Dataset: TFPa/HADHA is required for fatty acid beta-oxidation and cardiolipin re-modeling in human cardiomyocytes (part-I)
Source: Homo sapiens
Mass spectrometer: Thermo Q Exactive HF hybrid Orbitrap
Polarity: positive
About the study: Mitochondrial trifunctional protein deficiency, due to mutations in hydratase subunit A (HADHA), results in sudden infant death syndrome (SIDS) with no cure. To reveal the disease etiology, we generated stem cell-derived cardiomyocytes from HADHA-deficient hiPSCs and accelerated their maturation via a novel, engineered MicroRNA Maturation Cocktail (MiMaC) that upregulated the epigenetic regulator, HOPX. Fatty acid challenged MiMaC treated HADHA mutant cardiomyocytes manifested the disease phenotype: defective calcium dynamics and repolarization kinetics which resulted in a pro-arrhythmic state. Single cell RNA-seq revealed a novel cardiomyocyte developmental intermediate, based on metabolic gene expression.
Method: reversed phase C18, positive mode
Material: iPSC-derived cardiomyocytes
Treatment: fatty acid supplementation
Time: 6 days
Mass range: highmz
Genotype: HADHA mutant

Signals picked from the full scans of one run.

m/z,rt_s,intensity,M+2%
1526.0821,530,4.5e4,-
1538.3718,530,4.5e4,-
1675.8223,530,4.4e4,-
1748.7574,530,3.9e4,-
1559.9014,530,3.9e4,-
1644.8069,530,3.7e4,-
1716.8015,530,3.6e4,-
1659.8572,530,3.3e4,-
1662.3206,530,3.3e4,-
1480.9346,531,3.3e5,-
1561.3735,531,1.2e5,-
1498.9791,531,1.1e5,-
1634.8430,531,1.0e5,-
1691.7973,531,8.3e4,-
1588.8779,531,8.2e4,-
1528.4287,531,6.7e4,-
1499.8936,531,6.7e4,-
1467.4185,531,6.2e4,-
1571.3696,531,6.1e4,-
1615.8611,531,5.9e4,-
1508.8938,531,5.6e4,-
1603.3489,531,5.6e4,-
1501.4140,531,5.4e4,-
1529.9009,531,5.2e4,-
1572.8786,531,4.7e4,-
1551.3853,531,4.7e4,-
1587.3785,531,4.5e4,-
1497.3964,531,4.5e4,-
1648.8140,531,4.5e4,-
1617.3449,531,4.4e4,-
1627.8164,531,4.3e4,-
1580.3566,531,4.2e4,-
1530.3915,531,4.1e4,-
1600.3626,531,4.0e4,-
1566.8548,531,3.9e4,-
1998.2092,531,3.7e4,-
1694.7848,531,3.4e4,-
1531.8964,531,1.3e5,-
1575.3831,531,1.1e5,-
1478.4227,531,9.7e4,-
1470.4445,531,7.9e4,-
1498.4030,531,7.0e4,-
1552.8849,531,6.8e4,-
1600.8919,531,5.3e4,-
1543.3918,531,5.3e4,-
1541.4034,531,4.2e4,-
1577.3834,531,3.6e4,-
1576.8865,532,1.5e5,-
1558.3895,532,6.3e4,-
1522.4063,532,5.9e4,-
1507.9089,532,5.3e4,-
1489.4193,532,1.4e5,-
1473.1759,532,2.7e5,-
1517.0204,532,2.6e5,55
1511.0608,532,1.3e5,-
1571.0484,532,8.2e4,-
1583.9048,532,8.0e4,-
1525.0788,532,7.8e4,-
1482.9449,533,2.5e5,-
1468.1050,533,1.6e5,-
1496.4496,533,1.5e5,-
1468.2841,533,1.4e5,-
1472.2349,533,1.3e5,-
1555.8843,533,4.0e4,-
1428.9775,533,9.1e4,-
1474.1776,534,1.4e5,-
1788.2271,534,1.2e5,-
1523.0683,534,1.1e5,-
1472.1728,534,3.0e5,-
1473.0599,534,2.8e5,-
1431.9670,534,1.4e5,-
1452.0899,534,9.8e4,-
1497.0438,535,3.0e5,-
1551.0973,535,2.5e5,67
1483.4490,535,2.4e5,-
1786.2210,535,2.3e5,-
1483.9512,535,2.1e5,-
1490.9184,535,2.0e5,-
1467.7902,535,2.4e5,-
1512.9156,535,2.3e5,-
1471.7430,535,2.0e5,-
1501.9136,535,1.8e5,-
1472.7879,535,1.6e5,-
1431.9816,535,1.4e5,-
1509.0444,535,1.3e5,-
1520.3994,535,9.4e4,-
1508.9091,535,5.2e4,-
1567.8675,535,1.1e5,-
1524.0734,535,9.0e4,-
1570.8749,535,7.7e4,-
1484.4497,535,1.4e5,-
1510.4105,535,1.4e5,-
1499.4155,535,1.1e5,-
1544.4010,535,7.9e4,-
1507.9302,536,9.0e4,-
1545.4050,536,3.2e5,-
1547.4104,536,1.1e5,-
1524.4099,536,9.3e4,-
1526.8909,536,5.5e4,-
1541.8983,536,5.3e4,-
